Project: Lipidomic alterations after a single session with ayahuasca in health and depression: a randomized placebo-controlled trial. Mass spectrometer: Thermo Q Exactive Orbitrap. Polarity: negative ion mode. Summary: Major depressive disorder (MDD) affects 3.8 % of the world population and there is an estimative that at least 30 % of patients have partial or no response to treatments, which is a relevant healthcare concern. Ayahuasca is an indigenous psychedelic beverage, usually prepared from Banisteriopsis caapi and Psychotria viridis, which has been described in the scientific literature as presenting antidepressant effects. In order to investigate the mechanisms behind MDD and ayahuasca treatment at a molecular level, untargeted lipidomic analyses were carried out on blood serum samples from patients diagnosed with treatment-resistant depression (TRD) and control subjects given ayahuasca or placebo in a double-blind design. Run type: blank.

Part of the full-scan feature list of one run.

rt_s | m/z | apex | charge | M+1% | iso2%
508 | 242.176 | 2.4e5 | - | - | -
508 | 336.910 | 1.9e5 | - | - | -
508 | 276.943 | 1.4e5 | - | - | -
508 | 287.912 | 1.2e5 | - | - | -
509 | 137.028 | 4.3e5 | - | - | -
509 | 465.048 | 4.2e5 | - | - | -
509 | 779.590 | 2.8e5 | - | - | -
509 | 484.313 | 2.1e5 | - | - | -
509 | 817.579 | 2.0e5 | - | - | -
509 | 173.118 | 1.7e5 | - | - | -
509 | 157.050 | 1.5e5 | - | - | -
509 | 465.361 | 3.2e5 | - | - | -
509 | 535.472 | 1.9e5 | - | - | -
509 | 365.032 | 1.7e5 | - | - | -
509 | 549.295 | 1.2e5 | - | - | -
510 | 517.280 | 2.2e5 | - | - | -
510 | 301.078 | 2.1e5 | - | - | -
510 | 466.577 | 2.0e5 | - | - | -
510 | 168.030 | 1.8e5 | - | - | -
510 | 621.208 | 1.8e5 | - | - | -
510 | 127.040 | 1.8e5 | - | - | -
510 | 466.434 | 1.7e5 | - | - | -
510 | 519.349 | 1.4e5 | - | - | -
510 | 203.983 | 1.1e5 | - | - | -
511 | 239.129 | 2.1e5 | - | - | -
511 | 466.265 | 2.1e5 | - | - | -
511 | 463.293 | 1.8e5 | - | - | -
511 | 243.124 | 1.8e5 | - | - | -
511 | 241.145 | 1.6e5 | - | - | -
511 | 285.207 | 1.6e5 | - | - | -
511 | 525.330 | 1.4e5 | - | - | -
511 | 294.179 | 1.4e5 | - | - | -
511 | 376.297 | 1.3e5 | - | - | -
511 | 215.129 | 1.2e5 | - | - | -
511 | 171.066 | 1.1e5 | - | - | -
511 | 116.080 | 1.1e5 | - | - | -
511 | 183.103 | 2.8e5 | - | - | -
511 | 675.542 | 1.6e5 | - | - | -
511 | 267.233 | 1.6e5 | - | - | -
511 | 259.155 | 1.3e5 | - | - | -
511 | 301.166 | 1.3e5 | - | - | -
512 | 257.240 | 1.5e5 | - | - | -
512 | 134.865 | 1.5e5 | - | - | -
512 | 264.946 | 1.5e5 | - | - | -
512 | 156.005 | 1.1e5 | - | - | -
513 | 495.318 | 2.8e5 | - | - | -
513 | 537.488 | 2.6e5 | - | - | -
513 | 418.914 | 1.8e5 | - | - | -
513 | 140.972 | 1.8e5 | - | - | -
513 | 563.283 | 1.7e5 | - | - | -
513 | 257.103 | 1.6e5 | - | - | -
513 | 173.082 | 1.6e5 | - | - | -
513 | 171.020 | 1.4e5 | - | - | -
513 | 203.029 | 1.3e5 | - | - | -
513 | 100.934 | 1.2e5 | - | - | -
513 | 389.218 | 1.1e5 | - | - | -
514 | 522.239 | 2.6e5 | - | - | -
514 | 846.621 | 2.2e5 | - | - | -
514 | 301.011 | 1.8e5 | - | - | -
514 | 271.119 | 1.7e5 | - | - | -
514 | 466.584 | 1.3e5 | - | - | -
514 | 317.197 | 1.1e5 | - | - | -
514 | 403.270 | 1.6e5 | - | - | -
514 | 141.061 | 1.6e5 | - | - | -
514 | 327.254 | 1.4e5 | - | - | -
515 | 466.338 | 2.5e5 | - | - | -
515 | 408.287 | 1.4e5 | - | - | -
515 | 364.986 | 1.3e5 | - | - | -
516 | 243.160 | 1.4e5 | - | - | -
516 | 431.030 | 1.3e5 | - | - | -
516 | 341.196 | 1.1e5 | - | - | -
516 | 209.004 | 1.7e5 | - | - | -
516 | 366.270 | 1.4e5 | - | - | -
516 | 118.041 | 1.4e5 | - | - | -
517 | 141.011 | 3.6e5 | - | - | -
517 | 567.225 | 1.8e5 | - | - | -
517 | 563.274 | 1.6e5 | - | - | -
517 | 359.208 | 1.6e5 | - | - | -
517 | 473.282 | 1.6e5 | - | - | -
517 | 274.962 | 1.6e5 | - | - | -
517 | 691.339 | 1.5e5 | - | - | -
517 | 194.989 | 1.3e5 | - | - | -
518 | 485.213 | 2.2e5 | - | - | -
518 | 302.999 | 1.9e5 | - | - | -
518 | 238.989 | 1.9e5 | - | - | -
518 | 173.046 | 1.7e5 | - | - | -
518 | 826.597 | 1.6e5 | - | - | -
518 | 203.030 | 1.6e5 | - | - | -
518 | 215.129 | 1.5e5 | - | - | -
518 | 852.612 | 1.3e5 | - | - | -
519 | 659.550 | 3.6e5 | - | - | -
519 | 776.616 | 3.0e5 | - | - | -
519 | 431.337 | 2.9e5 | - | - | -
519 | 778.587 | 2.5e5 | 1 | 74 | -
519 | 423.307 | 2.0e5 | - | - | -
519 | 118.969 | 1.8e5 | - | - | -
519 | 448.291 | 1.6e5 | - | - | -
519 | 369.301 | 2.3e5 | - | - | -
519 | 282.252 | 1.9e5 | - | - | -
519 | 276.943 | 1.8e5 | - | - | -
519 | 126.905 | 1.8e5 | - | - | -
519 | 331.140 | 1.8e5 | - | - | -
519 | 227.092 | 1.4e5 | - | - | -
519 | 411.348 | 1.3e5 | - | - | -
520 | 391.316 | 2.9e5 | - | - | -
520 | 187.098 | 2.3e5 | - | - | -
520 | 271.192 | 1.1e5 | - | - | -
520 | 529.269 | 1.1e5 | - | - | -
521 | 228.045 | 2.6e5 | - | - | -
521 | 298.157 | 2.3e5 | - | - | -
522 | 391.306 | 3.7e5 | - | - | -
522 | 814.561 | 2.8e5 | - | - | -
522 | 401.219 | 2.1e5 | - | - | -
522 | 621.263 | 1.9e5 | - | - | -
522 | 241.145 | 1.9e5 | - | - | -
522 | 178.124 | 1.8e5 | - | - | -
522 | 643.356 | 1.5e5 | - | - | -
522 | 255.124 | 1.1e5 | - | - | -
522 | 662.528 | 4.4e5 | 1 | 44 | -
522 | 297.280 | 3.3e5 | - | - | -
522 | 604.253 | 3.1e5 | - | - | -
522 | 558.302 | 2.1e5 | - | - | -
522 | 487.210 | 1.7e5 | - | - | -
522 | 418.914 | 1.7e5 | - | - | -
522 | 123.902 | 1.7e5 | - | - | -
522 | 271.228 | 1.4e5 | - | - | -
522 | 259.155 | 1.3e5 | - | - | -
523 | 217.014 | 3.6e5 | - | - | -
523 | 495.318 | 1.9e5 | - | - | -
523 | 793.569 | 1.8e5 | - | - | -
523 | 415.233 | 1.7e5 | - | - | -
523 | 433.316 | 1.6e5 | - | - | -
523 | 664.321 | 1.5e5 | - | - | -
523 | 375.203 | 1.5e5 | - | - | -
523 | 200.174 | 1.4e5 | - | - | -
523 | 275.150 | 1.3e5 | - | - | -
523 | 375.239 | 1.0e5 | - | - | -
524 | 642.264 | 3.6e5 | - | - | -
524 | 300.081 | 2.6e5 | - | - | -
524 | 629.340 | 2.4e5 | - | - | -
524 | 637.305 | 2.1e5 | - | - | -
524 | 345.155 | 2.0e5 | - | - | -
524 | 479.306 | 2.0e5 | - | - | -
524 | 301.166 | 1.9e5 | - | - | -
524 | 387.203 | 1.8e5 | - | - | -
524 | 378.059 | 1.8e5 | - | - | -
524 | 162.020 | 1.5e5 | - | - | -
524 | 126.987 | 1.5e5 | - | - | -
524 | 371.170 | 1.4e5 | - | - | -
524 | 299.186 | 1.4e5 | - | - | -
524 | 480.325 | 4.3e5 | - | - | -
524 | 551.343 | 2.4e5 | - | - | -
524 | 588.307 | 2.4e5 | - | - | -
524 | 203.030 | 2.2e5 | - | - | -
524 | 407.294 | 2.1e5 | - | - | -
524 | 314.981 | 1.8e5 | - | - | -
524 | 581.516 | 1.7e5 | - | - | -
524 | 361.187 | 1.6e5 | - | - | -
524 | 300.263 | 1.5e5 | - | - | -
524 | 113.061 | 1.2e5 | - | - | -
524 | 818.586 | 1.1e5 | - | - | -
525 | 697.327 | 3.7e5 | - | - | -
525 | 463.329 | 2.5e5 | - | - | -
525 | 377.004 | 2.1e5 | - | - | -
525 | 357.192 | 1.8e5 | - | - | -
525 | 619.325 | 1.7e5 | - | - | -
525 | 379.252 | 1.6e5 | - | - | -
525 | 633.495 | 1.5e5 | - | - | -
525 | 224.993 | 1.4e5 | - | - | -
525 | 180.067 | 1.4e5 | - | - | -
525 | 282.252 | 1.1e5 | - | - | -
526 | 445.266 | 3.5e5 | - | - | -
526 | 359.171 | 2.2e5 | - | - | -
526 | 446.261 | 2.0e5 | - | - | -
526 | 271.119 | 2.0e5 | - | - | -
526 | 287.045 | 1.5e5 | - | - | -
526 | 283.192 | 1.4e5 | - | - | -
526 | 625.287 | 1.3e5 | - | - | -
526 | 375.167 | 1.3e5 | - | - | -
526 | 425.365 | 1.2e5 | - | - | -
527 | 465.581 | 4.3e5 | - | - | -
527 | 465.361 | 3.4e5 | - | - | -
527 | 460.331 | 2.8e5 | - | - | -
527 | 304.964 | 2.6e5 | - | - | -
527 | 215.010 | 2.5e5 | - | - | -
527 | 317.160 | 2.2e5 | - | - | -
527 | 327.180 | 1.9e5 | - | - | -
527 | 407.187 | 1.7e5 | - | - | -
527 | 747.331 | 1.6e5 | - | - | -
527 | 495.442 | 1.6e5 | - | - | -
527 | 227.129 | 1.5e5 | - | - | -
527 | 125.097 | 1.4e5 | - | - | -
527 | 201.077 | 1.4e5 | - | - | -
527 | 542.300 | 4.1e5 | - | - | -
527 | 454.292 | 3.3e5 | - | - | -
527 | 778.588 | 2.3e5 | - | - | -
527 | 259.119 | 1.9e5 | - | - | -
527 | 407.265 | 1.6e5 | - | - | -
527 | 677.292 | 1.5e5 | - | - | -
527 | 465.205 | 1.4e5 | - | - | -
528 | 434.932 | 2.6e5 | - | - | -
528 | 621.208 | 1.8e5 | - | - | -
528 | 389.182 | 1.8e5 | - | - | -
528 | 360.016 | 1.6e5 | - | - | -
528 | 131.071 | 1.4e5 | - | - | -
528 | 375.894 | 1.1e5 | - | - | -
529 | 509.360 | 4.1e5 | - | - | -
529 | 325.311 | 3.8e5 | - | - | -
529 | 356.965 | 1.9e5 | - | - | -
529 | 364.986 | 1.8e5 | - | - | -
529 | 454.981 | 1.2e5 | - | - | -
530 | 671.296 | 3.9e5 | - | - | -
530 | 563.280 | 2.4e5 | - | - | -
530 | 686.568 | 2.0e5 | - | - | -
530 | 336.964 | 1.4e5 | - | - | -
530 | 217.089 | 1.4e5 | - | - | -
530 | 174.993 | 1.4e5 | - | - | -
530 | 186.113 | 1.1e5 | - | - | -
530 | 515.281 | 4.3e5 | - | - | -
530 | 141.011 | 3.4e5 | - | - | -
530 | 826.597 | 2.3e5 | - | - | -
530 | 434.861 | 2.3e5 | - | - | -
530 | 665.317 | 1.9e5 | - | - | -
530 | 192.139 | 1.7e5 | - | - | -
531 | 137.027 | 3.4e5 | - | - | -
531 | 203.030 | 2.6e5 | - | - | -
531 | 731.477 | 1.9e5 | - | - | -
531 | 541.347 | 1.8e5 | - | - | -
531 | 476.985 | 1.7e5 | - | - | -
531 | 393.171 | 1.6e5 | - | - | -
531 | 301.011 | 1.5e5 | - | - | -
531 | 203.983 | 1.3e5 | - | - | -
531 | 116.453 | 1.2e5 | - | - | -
532 | 694.248 | 2.9e5 | - | - | -
532 | 302.999 | 1.8e5 | - | - | -
532 | 566.380 | 1.8e5 | - | - | -
532 | 229.144 | 1.3e5 | - | - | -
532 | 359.208 | 1.1e5 | - | - | -
532 | 815.564 | 1.7e5 | - | - | -
532 | 239.129 | 1.6e5 | - | - | -
532 | 562.289 | 1.4e5 | - | - | -
532 | 317.197 | 1.1e5 | - | - | -
533 | 137.027 | 4.5e5 | - | - | -
533 | 597.218 | 2.9e5 | - | - | -
533 | 146.025 | 2.1e5 | - | - | -
533 | 336.910 | 1.6e5 | - | - | -
533 | 168.030 | 1.0e5 | - | - | -
534 | 202.030 | 2.8e5 | - | - | -
534 | 378.059 | 2.2e5 | - | - | -
534 | 144.111 | 2.0e5 | - | - | -
534 | 225.113 | 1.8e5 | - | - | -
534 | 202.997 | 1.3e5 | - | - | -
534 | 794.570 | 1.3e5 | - | - | -
534 | 125.043 | 1.1e5 | - | - | -
535 | 217.012 | 3.4e5 | - | - | -
535 | 693.302 | 2.4e5 | - | - | -
535 | 215.129 | 1.6e5 | - | - | -
535 | 217.017 | 1.5e5 | - | - | -
535 | 155.108 | 1.5e5 | - | - | -
535 | 625.287 | 1.4e5 | - | - | -
535 | 487.210 | 1.6e5 | - | - | -
535 | 226.145 | 1.1e5 | - | - | -
536 | 519.349 | 3.0e5 | - | - | -
536 | 549.295 | 2.4e5 | - | - | -
536 | 466.433 | 1.6e5 | - | - | -
536 | 285.207 | 1.6e5 | - | - | -
536 | 187.134 | 1.5e5 | - | - | -
536 | 343.176 | 1.4e5 | - | - | -
537 | 285.271 | 2.2e5 | - | - | -
537 | 870.623 | 2.1e5 | - | - | -
537 | 401.219 | 2.0e5 | - | - | -
537 | 379.252 | 1.9e5 | - | - | -
537 | 173.082 | 1.8e5 | - | - | -
537 | 517.280 | 1.8e5 | - | - | -
537 | 116.579 | 1.8e5 | - | - | -
537 | 869.609 | 1.6e5 | - | - | -
537 | 221.067 | 1.6e5 | - | - | -
537 | 341.196 | 1.4e5 | - | - | -
537 | 301.011 | 1.3e5 | - | - | -
537 | 301.130 | 1.2e5 | - | - | -
538 | 691.560 | 2.5e5 | - | - | -
538 | 681.302 | 2.5e5 | - | - | -
538 | 116.328 | 2.5e5 | - | - | -
538 | 855.591 | 2.2e5 | - | - | -
538 | 217.108 | 2.1e5 | - | - | -
538 | 125.097 | 1.5e5 | - | - | -
538 | 227.129 | 1.5e5 | - | - | -
538 | 294.179 | 1.4e5 | - | - | -
538 | 300.263 | 1.3e5 | - | - | -
538 | 693.247 | 4.1e5 | - | - | -
538 | 547.296 | 3.4e5 | - | - | -
538 | 563.274 | 2.8e5 | - | - | -
538 | 698.329 | 2.4e5 | - | - | -
538 | 508.481 | 2.4e5 | - | - | -
538 | 331.140 | 2.2e5 | - | - | -
538 | 839.574 | 1.9e5 | - | - | -
538 | 852.612 | 1.9e5 | - | - | -
538 | 141.061 | 1.8e5 | - | - | -
538 | 354.014 | 1.7e5 | - | - | -
538 | 803.263 | 1.6e5 | - | - | -
538 | 301.078 | 1.5e5 | - | - | -
538 | 280.236 | 1.4e5 | - | - | -
538 | 687.308 | 1.3e5 | - | - | -
539 | 227.165 | 2.1e5 | - | - | -
539 | 532.287 | 2.0e5 | - | - | -
539 | 846.622 | 1.9e5 | - | - | -
539 | 211.134 | 1.9e5 | - | - | -
539 | 778.587 | 1.7e5 | - | - | -
539 | 280.974 | 1.5e5 | - | - | -
539 | 162.020 | 1.5e5 | - | - | -
539 | 173.046 | 1.1e5 | - | - | -
540 | 367.358 | 2.8e5 | - | - | -
540 | 172.142 | 2.5e5 | - | - | -
540 | 187.098 | 2.1e5 | - | - | -
540 | 717.462 | 2.1e5 | - | - | -
540 | 156.998 | 1.9e5 | - | - | -
540 | 793.568 | 1.9e5 | - | - | -
540 | 224.993 | 1.8e5 | - | - | -
540 | 517.301 | 1.5e5 | - | - | -
540 | 203.983 | 1.3e5 | - | - | -
540 | 183.005 | 1.3e5 | - | - | -
540 | 186.114 | 1.1e5 | - | - | -
540 | 241.181 | 9.4e4 | - | - | -
540 | 563.235 | 1.6e5 | - | - | -
540 | 173.118 | 1.5e5 | - | - | -
540 | 485.214 | 1.2e5 | - | - | -
540 | 239.094 | 1.2e5 | - | - | -
540 | 269.013 | 1.2e5 | - | - | -
541 | 616.272 | 2.7e5 | - | - | -
541 | 271.228 | 2.2e5 | - | - | -
541 | 695.246 | 1.8e5 | - | - | -
541 | 389.182 | 1.8e5 | - | - | -
541 | 223.028 | 1.6e5 | - | - | -
541 | 433.316 | 1.6e5 | - | - | -
541 | 171.066 | 1.4e5 | - | - | -
541 | 405.213 | 1.2e5 | - | - | -
542 | 417.341 | 3.4e5 | - | - | -
542 | 234.158 | 2.2e5 | - | - | -
542 | 789.610 | 1.9e5 | - | - | -
542 | 431.228 | 1.8e5 | - | - | -
542 | 441.019 | 1.8e5 | - | - | -
542 | 116.204 | 1.7e5 | - | - | -
542 | 257.103 | 1.3e5 | - | - | -
543 | 203.030 | 2.6e5 | - | - | -
543 | 529.269 | 1.8e5 | - | - | -
543 | 241.145 | 1.5e5 | - | - | -
543 | 341.270 | 1.1e5 | - | - | -
543 | 487.290 | 2.8e5 | - | - | -
543 | 522.239 | 2.2e5 | - | - | -
543 | 548.297 | 2.0e5 | - | - | -
543 | 112.982 | 1.4e5 | - | - | -
544 | 694.248 | 2.6e5 | - | - | -
544 | 776.616 | 2.0e5 | - | - | -
544 | 475.254 | 1.8e5 | - | - | -
544 | 176.981 | 1.7e5 | - | - | -
544 | 375.203 | 1.5e5 | - | - | -
544 | 283.191 | 1.4e5 | - | - | -
545 | 495.337 | 4.0e5 | 1 | 37 | -
545 | 394.981 | 1.7e5 | - | - | -
545 | 336.910 | 1.6e5 | - | - | -
545 | 375.166 | 1.6e5 | - | - | -
545 | 411.349 | 1.6e5 | - | - | -
545 | 479.306 | 1.8e5 | - | - | -
545 | 156.944 | 1.7e5 | - | - | -
545 | 845.611 | 1.7e5 | - | - | -
545 | 415.233 | 1.7e5 | - | - | -
545 | 509.315 | 1.6e5 | - | - | -
545 | 116.453 | 1.4e5 | - | - | -
545 | 178.124 | 1.3e5 | - | - | -
545 | 300.263 | 1.3e5 | - | - | -
546 | 141.011 | 2.8e5 | - | - | -
546 | 525.310 | 2.5e5 | - | - | -
546 | 390.915 | 1.4e5 | - | - | -
546 | 209.004 | 1.3e5 | - | - | -
546 | 194.989 | 1.2e5 | - | - | -
546 | 361.224 | 1.2e5 | - | - | -
546 | 827.600 | 1.1e5 | - | - | -
547 | 787.597 | 3.3e5 | - | - | -
547 | 763.597 | 2.4e5 | - | - | -
547 | 229.108 | 1.9e5 | - | - | -
547 | 371.171 | 1.8e5 | - | - | -
547 | 356.965 | 1.8e5 | - | - | -
547 | 460.331 | 1.7e5 | - | - | -
547 | 793.568 | 1.6e5 | - | - | -
547 | 390.295 | 1.5e5 | - | - | -
547 | 677.291 | 1.5e5 | - | - | -
547 | 566.380 | 1.3e5 | - | - | -
547 | 392.905 | 1.2e5 | - | - | -
547 | 625.287 | 1.1e5 | - | - | -
548 | 213.026 | 3.5e5 | - | - | -
548 | 298.157 | 1.9e5 | - | - | -
548 | 216.917 | 1.8e5 | - | - | -
548 | 341.196 | 1.4e5 | - | - | -
548 | 817.578 | 1.4e5 | - | - | -
548 | 301.165 | 1.4e5 | - | - | -
548 | 200.174 | 1.3e5 | - | - | -
548 | 113.061 | 1.2e5 | - | - | -
548 | 259.119 | 1.1e5 | - | - | -
548 | 255.124 | 1.1e5 | - | - | -
549 | 239.129 | 1.7e5 | - | - | -
